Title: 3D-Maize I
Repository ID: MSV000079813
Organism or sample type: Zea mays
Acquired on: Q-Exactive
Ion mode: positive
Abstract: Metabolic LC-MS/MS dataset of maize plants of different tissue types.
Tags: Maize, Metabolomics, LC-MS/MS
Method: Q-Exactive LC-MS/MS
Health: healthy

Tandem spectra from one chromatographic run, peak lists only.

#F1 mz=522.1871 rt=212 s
399.1182 100
400.1217 32
367.0919 19
339.1028 12
91.0555 12
295.1123 12
368.1042 11
81.0712 10
279.0804 8
369.1140 8
127.0400 6
401.1345 5
293.0956 5
353.1173 4

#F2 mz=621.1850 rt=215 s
283.0599 100
397.0916 99
287.0545 81
379.0815 73
299.0547 39
351.0863 38
443.0963 32
393.0968 30
85.0290 28
380.0846 26
398.0966 26
271.0597 24
413.0860 22
323.0967 22
365.1008 19
395.0760 18
284.0628 18
313.0700 18
311.0603 17
288.0635 16
475.1327 15
431.1035 14

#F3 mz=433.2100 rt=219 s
155.0702 100
433.2069 35
173.0810 22
111.0443 12
217.1104 12
156.0736 10
389.1808 8
83.0505 6
199.0419 6
333.1369 5
127.0772 5
381.1617 5

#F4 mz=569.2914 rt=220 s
569.2932 100
85.0298 5
525.2740 2
299.0582 2
259.0815 2
407.2479 2
255.2834 1
110.9317 1
421.3960 1
107.0124 1
118.1026 1

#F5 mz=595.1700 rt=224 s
413.0863 100
299.0548 80
395.0760 76
431.0970 71
85.0290 35
367.0811 31
287.0547 29
396.0795 25
449.1072 23
414.0894 23
329.0651 22
339.0925 19
432.1007 17
300.0583 17
353.0651 15
325.0695 13
311.0547 10
129.0564 10
323.0542 10
368.0845 9
369.0671 9
313.0762 8

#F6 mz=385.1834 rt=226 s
147.0440 100
289.1432 57
207.1380 37
261.1529 33
81.0712 30
367.0872 23
307.1590 23
123.0431 20
137.0600 20
221.0838 18
123.1179 15
93.0710 15
148.0485 11
255.1235 10
171.1185 10
339.1846 10
335.1538 9
118.0877 9
145.1029 9
121.0658 8
202.1103 8
189.1292 8

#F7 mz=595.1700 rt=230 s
413.0867 100
299.0547 85
395.0761 84
431.0974 76
367.0807 36
287.0547 31
85.0290 30
414.0895 29
396.0796 27
449.1066 24
329.0712 23
432.1000 20
339.0922 19
325.0762 18
300.0574 17
353.0646 17
323.0549 12
311.0543 11
368.0918 9
339.0530 9
327.0551 8
450.1198 8

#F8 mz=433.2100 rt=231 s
155.0702 100
433.2063 37
177.0572 29
173.0834 22
147.0439 19
111.0456 14
331.0804 13
145.0285 13
217.1070 12
389.1823 10
156.0739 9
239.0219 8
127.0408 7
83.0506 7
257.0371 7
85.0298 5
287.0486 5
269.0387 5
390.1923 5
127.0769 5
97.0300 5
123.1185 4

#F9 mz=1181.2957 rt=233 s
299.0547 100
395.0751 68
413.0865 41
315.0498 28
339.0552 26
329.0649 25
323.0544 22
367.0875 21
327.0556 18
431.1060 17
339.0925 13
353.0708 12
300.0624 12
351.0535 10
287.0587 7
396.0822 7
499.1335 6
311.0597 6
843.1906 6
349.0741 5
324.0656 5
313.0741 5

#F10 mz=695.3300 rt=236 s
695.3248 100
469.2031 30
467.1893 16
85.0296 7
470.2096 4
249.1128 3
163.1130 3
127.0401 3
468.1981 3
211.1356 3
243.0862 3
91.0553 2
632.2889 2
119.0869 2
81.0714 2
135.1183 2
81.0349 2
157.1033 2
480.8222 2
587.0826 2
99.1013 2

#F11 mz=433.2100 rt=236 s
155.0702 100
433.2068 31
173.0809 19
217.1105 14
111.0456 12
156.0739 10
389.1809 7
83.0498 7
127.0770 5

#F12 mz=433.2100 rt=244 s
155.0702 100
433.2068 38
173.0810 25
217.1072 18
111.0443 13
156.0758 11
389.1817 8
83.0506 7
129.0564 6
202.1107 6
143.0959 6
123.1186 4
81.0712 4

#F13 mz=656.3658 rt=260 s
459.2743 100
441.2721 50
215.1433 46
460.2778 43
97.1026 25
367.2331 24
227.1312 23
442.2720 22
117.0715 18
125.0976 18
197.1344 11
189.1150 9
131.0872 9
81.0711 9
107.0870 8
385.2477 7
85.0295 7
145.1029 7
187.1505 6
216.1512 6
283.1584 6
105.0713 6

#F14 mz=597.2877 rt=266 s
551.2817 100
597.2885 80
552.2861 43
553.2948 19
453.2115 19
331.1040 8
482.2174 7
259.0815 4

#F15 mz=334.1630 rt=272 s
290.1722 100
291.1758 23
262.1460 15
290.1427 7
81.0711 5
123.1183 5

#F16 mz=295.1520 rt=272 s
133.0647 100
250.9384 46
232.9314 34
263.1288 20
90.9775 16
107.0867 13
87.0453 11
123.1185 11
121.1025 10
81.0709 10
135.0816 10
95.0862 9
172.0987 9
123.0817 8
186.1160 8
155.0718 8
251.1658 8
109.1029 7
173.0836 7
276.2083 7
277.1462 7
149.0249 7

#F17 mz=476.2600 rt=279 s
133.0648 100
297.1331 34
134.0682 11
279.1229 8
298.1365 6
151.0752 4

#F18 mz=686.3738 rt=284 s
489.2842 100
283.1537 57
281.1741 41
93.0705 37
490.2877 32
207.1412 23
105.0713 20
163.1140 20
79.0555 19
81.0712 19
147.1187 18
171.1189 16
145.1027 9
135.1181 9
119.0867 8
107.0868 8
95.0867 8
91.0555 7
491.2982 7
95.0505 6
189.1287 6
133.1029 6

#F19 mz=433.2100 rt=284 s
155.0703 100
433.2068 36
173.0810 21
111.0443 15
217.1067 15
156.0757 10
119.0873 9
389.1817 8
83.0505 6
127.0771 5
129.0562 5

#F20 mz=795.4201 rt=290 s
795.4214 100
709.3465 20
184.0751 12
301.0941 11
667.3442 10
469.2111 10
453.2097 10
429.1782 9
615.4750 9
641.3348 8
542.2325 8
668.3448 8
615.5751 7
240.1023 6
494.7804 6
270.0346 6
88.0224 6
133.1031 6

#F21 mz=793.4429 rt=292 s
437.1932 100
438.1964 29
379.2455 14
135.0804 13
279.1230 6

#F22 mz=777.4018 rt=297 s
777.4031 100
184.0732 30
469.2042 10
551.2812 8
467.1892 8
549.2662 7
437.1937 6
81.0713 5
85.0297 4
146.9838 4
86.0979 4
243.0878 4
133.1030 4
550.2803 3
119.0866 3
121.1021 2
93.0710 2
595.4774 2
468.1988 2
91.0556 2
97.0296 2
81.0349 2

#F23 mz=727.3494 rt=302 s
727.3507 100
681.3436 22
181.1248 14
682.3510 10
537.3019 7
95.0871 5
519.3034 5
163.1136 4
81.0712 4
184.0751 4
437.2007 4
85.0297 4
125.0610 4
538.3143 4
134.9823 3
598.5009 2
91.0403 2
93.0708 2
121.1024 2
97.0297 2
405.1416 2
617.4604 2

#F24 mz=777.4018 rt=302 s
184.0733 100
777.4017 91
469.2045 30
693.3456 25
86.0970 16
437.1925 16
759.3992 14
146.9819 12
89.0612 9
107.0871 8
549.2804 7
91.0555 7
125.0013 6
133.1024 5
85.0294 4

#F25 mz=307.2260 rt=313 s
111.0443 100
275.2003 68
81.0705 66
95.0860 45
119.0857 45
133.1013 45
93.0704 42
107.0858 41
121.1014 40
105.0702 39
109.1016 34
147.1167 32
79.0548 28
131.0856 27
91.0547 27
145.1011 26
109.0664 26
135.1169 24
123.0807 24
159.1190 22
149.0962 19
151.1138 18

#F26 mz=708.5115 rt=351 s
495.2654 100
439.2029 54
551.3278 50
607.3906 49
663.4532 39
496.2687 39
383.1400 27
608.3937 25
552.3314 23
664.4565 22
440.2064 17
597.4854 11
327.0773 10
184.0733 9
384.1436 7
134.9817 7
81.0705 4

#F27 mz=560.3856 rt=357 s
403.2030 100
459.2657 66
515.3283 64
347.1403 52
404.2061 35
516.3319 30
291.0780 26
460.2691 25
348.1434 14
517.3384 7
197.0365 6
292.0816 5
461.2735 5

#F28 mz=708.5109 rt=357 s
495.2654 100
439.2029 62
551.3279 47
607.3907 46
496.2688 42
663.4529 36
383.1403 33
608.3937 25
664.4563 23
552.3314 22
440.2061 22
327.0774 13
384.1436 9
497.2720 6
665.4595 5
609.3976 5

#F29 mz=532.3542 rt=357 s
403.2028 100
347.1405 52
459.2655 50
515.3284 41
404.2066 29
291.0775 28
460.2689 20
516.3316 17
348.1439 14
143.0161 11
197.0392 8
121.1028 6
261.2249 5
95.0867 5
403.1548 4

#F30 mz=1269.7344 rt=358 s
607.2911 100
608.2941 37
547.2700 20
548.2738 6

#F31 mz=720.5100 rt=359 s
495.2645 100
439.2033 54
551.3279 44
607.3928 42
504.4142 29
383.1470 27
663.4665 24
496.2761 20
119.0866 9
81.0710 9
311.2982 8
190.1246 7
505.4086 7
151.0767 7
440.2089 7
98.9637 6
200.9200 6
97.9408 6
315.3864 6

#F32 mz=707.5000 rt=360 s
495.2654 100
439.2028 58
551.3279 47
607.3905 46
663.4527 37
383.1401 30
496.2687 28
608.3939 18
552.3314 16
664.4562 15
440.2061 14
327.0774 11
384.1436 6

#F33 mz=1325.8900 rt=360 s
495.2657 100
439.2029 57
607.3908 52
551.3279 52
663.4529 34
383.1402 33
496.2688 26
608.3937 19
552.3323 18
664.4564 15
440.2068 15
327.0773 11
384.1437 6
495.1972 4

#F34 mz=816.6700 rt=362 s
110.0716 100
636.5930 93
262.2528 59
153.1155 54
155.1292 52
280.2630 48
637.5956 45
112.0885 43
654.6019 22
184.0733 21
298.2738 20
618.5915 16
95.0871 16
156.0786 15
589.4594 14
81.0712 14
85.0773 13
109.1029 13
119.0873 12
263.2603 12
111.0931 12
655.6177 12

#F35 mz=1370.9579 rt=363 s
495.2655 100
663.4531 93
607.3908 55
551.3282 55
439.2030 45
664.4566 39
496.2689 29
608.3938 22
552.3315 19
383.1403 17
440.2063 12
708.5107 10
709.5140 4
327.0776 4

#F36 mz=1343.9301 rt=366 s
495.2653 100
663.4532 78
551.3278 65
664.4568 54
607.3909 53
496.2687 44
439.2036 37
552.3331 34
608.3925 31
383.1421 17
440.2078 14
665.4741 10
609.4118 8
497.2822 8
593.2853 7
553.3465 7
871.5892 6
495.1997 4

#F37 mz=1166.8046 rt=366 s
663.4531 100
495.2658 97
551.3273 62
607.3884 54
664.4565 52
439.2048 50
496.2715 34
552.3315 31
608.4092 21
383.1439 16
440.2115 8
549.4727 5
846.2454 5
901.6695 5
128.1463 4

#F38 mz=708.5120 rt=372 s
495.2656 100
439.2028 55
551.3281 52
607.3909 52
663.4535 44
496.2690 42
608.3943 30
664.4562 27
383.1403 25
552.3322 23
440.2062 17
597.4868 11
327.0774 8
384.1443 8
134.9818 5
609.4017 5
497.2737 5
665.4561 5
95.0860 4
184.0737 4
81.0705 4

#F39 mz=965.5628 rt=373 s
687.2651 100
295.1073 92
267.1123 77
327.0969 66
279.1128 58
688.2682 41
623.2122 31
655.2372 25
355.0928 20
299.1024 19
296.1169 18
283.1437 17
251.1179 16
252.1255 15
345.1082 15
373.1030 15
268.1224 14
192.1271 13
328.1069 13
280.1218 13
637.2424 13
624.2281 13

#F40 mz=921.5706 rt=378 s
497.2541 100
581.2381 58
582.2454 47
498.2575 38
643.2781 37
921.5644 22
583.2643 21
599.2667 21
625.2661 18
642.2836 16
555.2696 15
570.2947 15
550.2281 14
549.2230 14
571.2964 12
522.2328 9
626.2802 6
601.2728 6
644.2863 6
409.2055 6
450.2123 6
600.2702 6

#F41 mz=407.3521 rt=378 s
141.0546 100
125.0611 39
95.0870 37
99.0455 35
389.3487 31
109.1026 27
81.0712 25
83.0866 13
123.1179 13
97.1025 9
85.1023 8
142.0596 8
107.0862 7
324.8772 7
121.1024 7
184.9362 6
227.0235 6
245.2931 6
117.9288 6

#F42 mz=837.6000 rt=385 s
613.4764 100
837.5972 74
819.6032 41
820.5961 30
583.2596 17
158.0827 14
353.2690 14
85.0775 14
109.1024 13
693.4906 13
165.0915 13
95.0865 11
151.0768 10
585.1876 9
81.0713 8
234.9128 8
221.8223 8
171.8220 7

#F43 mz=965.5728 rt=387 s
267.1127 100
965.5847 97
687.2646 90
295.1075 81
279.1127 63
327.0975 61
688.2670 40
283.1436 29
268.1174 21
345.1080 20
252.1250 20
299.1027 19
296.1130 19
709.3414 15
282.1363 15
251.1220 14
280.1172 14
387.1193 14
637.2443 12
328.1075 11
655.2534 10
97.0300 10

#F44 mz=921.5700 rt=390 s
581.2383 100
582.2587 85
497.2563 49
921.5759 40
642.2889 38
643.2888 36
583.2659 33
641.3076 26
625.2762 23
450.2121 12
555.2685 11
522.2344 10
549.2229 10
498.2628 9
570.2975 9
91.9290 8
521.2311 8
550.2230 7
409.2073 7
482.2303 7
610.2763 7
740.5734 7

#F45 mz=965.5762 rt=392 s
965.5846 100
267.1124 38
295.1072 35
709.3407 23
687.2762 21
327.0974 20
279.1178 13
85.0297 13
687.3779 11
688.2786 9
433.1370 8
686.3867 5
296.1158 5
637.2336 5
268.1209 5
328.1038 5
97.0297 5
280.1219 5
251.1220 4
519.2991 4
252.1288 4
360.1353 4

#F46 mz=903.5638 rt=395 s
581.2391 100
582.2444 59
549.2125 23
583.2507 19
550.2188 18
625.2657 17
860.5444 11
861.5464 11
450.2042 10
522.2247 10
903.5634 10
409.2009 10
521.2197 9
626.2695 9
551.2337 7
554.2616 6
871.5598 6
593.2516 6
523.2407 5
584.2698 5
555.2657 5
451.2164 5

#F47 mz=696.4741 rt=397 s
511.2615 100
623.3851 73
567.3245 66
439.2029 60
679.4469 55
383.1404 43
680.4516 40
624.3905 39
512.2635 39
437.1870 35
493.2479 31
495.2675 30
568.3239 30
455.1985 26
440.2066 20
327.0846 18
381.1319 16
384.1515 12
494.2639 10
549.3214 9
496.2752 9
551.3345 8

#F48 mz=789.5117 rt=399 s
789.5117 100
533.2722 24
511.2879 16
534.2761 8
613.4797 5
512.2919 5
198.9742 4
614.4843 3
184.0763 2
199.0243 2
95.0870 2
81.0714 2
505.2874 2
483.3032 2
423.2776 2
489.2900 2

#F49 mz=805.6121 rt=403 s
805.6090 100
85.0771 3
184.0751 3
95.0869 2
205.9749 2
82.0500 2
221.1878 2
81.0707 2

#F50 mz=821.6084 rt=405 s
821.6104 100
158.1190 3
81.0711 2
804.6191 2
95.0864 2
803.6095 2
109.1027 2
249.7362 2
666.7764 2
456.2833 2
305.1703 2
320.7283 2

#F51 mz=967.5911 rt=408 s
967.5970 100
711.3717 20
712.3688 8
281.1318 7
687.3660 7
127.0401 5
433.1352 5
857.8680 5
85.0292 4
571.3915 4
496.5734 4
299.1412 4
199.9077 4
403.9205 4
89.8632 3

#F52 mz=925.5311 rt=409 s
629.2244 100
630.2284 56
647.2356 29
631.2241 23
556.1944 19
597.2080 13
605.2366 12
648.2490 12
598.2108 12
557.2089 10
604.2253 10
524.1773 10
573.2037 8
497.1893 8
569.2100 5
570.2208 5
528.2146 4
587.2220 4
472.1799 4

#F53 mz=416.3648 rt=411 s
151.0754 100
416.3647 91
191.1066 30
150.0676 27
152.0799 15
164.0832 5
177.0911 5
192.1100 5

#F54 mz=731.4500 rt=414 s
134.9818 100
619.4698 94
731.4529 61
620.4716 39
95.0860 28
81.0712 28
601.5305 18
597.4966 15
93.0714 14
109.1029 13
603.5443 12
79.0554 12
121.1025 10
602.5308 7
83.0867 7
451.2262 7
107.0867 7
621.4837 6
475.2235 6
135.1185 6
123.1180 6
156.9655 6

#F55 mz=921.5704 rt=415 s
497.2543 100
581.2402 86
582.2440 66
569.2144 43
643.2758 35
498.2567 34
921.5753 31
583.2514 30
599.2658 24
625.2632 23
549.2132 22
570.2930 19
555.2695 17
550.2280 16
450.2137 16
522.2374 13
409.2080 12
644.2854 12
600.2654 12
642.2752 11
482.2292 9
861.5638 8

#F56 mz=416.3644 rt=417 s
151.0754 100
416.3647 84
191.1066 27
150.0676 26
152.0804 13
164.0832 5
192.1096 5

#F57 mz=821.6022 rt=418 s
821.6060 100
803.5916 29
804.6176 14
365.2126 7
433.2713 6
381.2071 5
81.0713 5
283.2069 5
141.0643 5
332.9102 4
327.3230 4
747.1326 4
653.5366 4

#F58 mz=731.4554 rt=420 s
134.9818 100
619.4686 83
731.4557 73
620.4725 41
95.0870 29
81.0705 26
602.5211 19
601.5131 17
93.0714 12
597.5006 12
121.1028 12
603.5460 11
156.9658 10
453.2452 10
109.1027 10
575.5140 9
107.0870 9
79.0555 9
475.2219 7
598.5013 7
123.1179 7
621.4880 6

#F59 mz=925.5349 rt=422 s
629.2245 100
630.2296 51
647.2328 37
556.2054 20
631.2372 20
648.2563 19
570.2245 15
597.2105 14
571.2373 8
524.1753 7
557.2044 7
528.2134 6
646.2332 6
605.2239 6
497.1888 6
604.2276 5
553.2238 5
569.2152 5
709.2112 4
431.1807 4

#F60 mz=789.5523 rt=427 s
789.5504 100
519.2931 26
198.9744 23
511.3312 12
520.3063 9
184.0759 7
95.0871 7
81.0711 6
535.2961 5
243.0870 5
91.0403 5
512.3249 4
85.0295 3
97.0298 2
111.0929 2
107.0869 2
121.1027 2
528.5038 2
109.1023 1
195.0055 1
335.2623 1
552.0931 1

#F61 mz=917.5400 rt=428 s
579.2233 100
639.2439 61
580.2254 38
640.2461 25
621.2348 24
561.2252 19
638.2458 14
575.2689 12
562.2259 8
593.2487 8
581.2360 6
623.2588 6
551.2358 6
802.8217 5
83.0868 4
550.2332 4

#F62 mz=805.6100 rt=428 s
805.6108 100
184.0738 6
146.9831 4
109.1023 3
229.9874 3
488.8949 3
357.7747 2
783.9498 2
409.9650 2
86.0973 2
192.7872 2

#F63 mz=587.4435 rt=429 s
474.3131 100
475.3163 82
418.2503 49
531.3790 44
530.3759 43
419.2538 34
362.1878 33
306.1252 21
587.4399 20
363.1913 19
476.3189 17
532.3815 10
307.1281 8
420.2569 6
250.0632 5
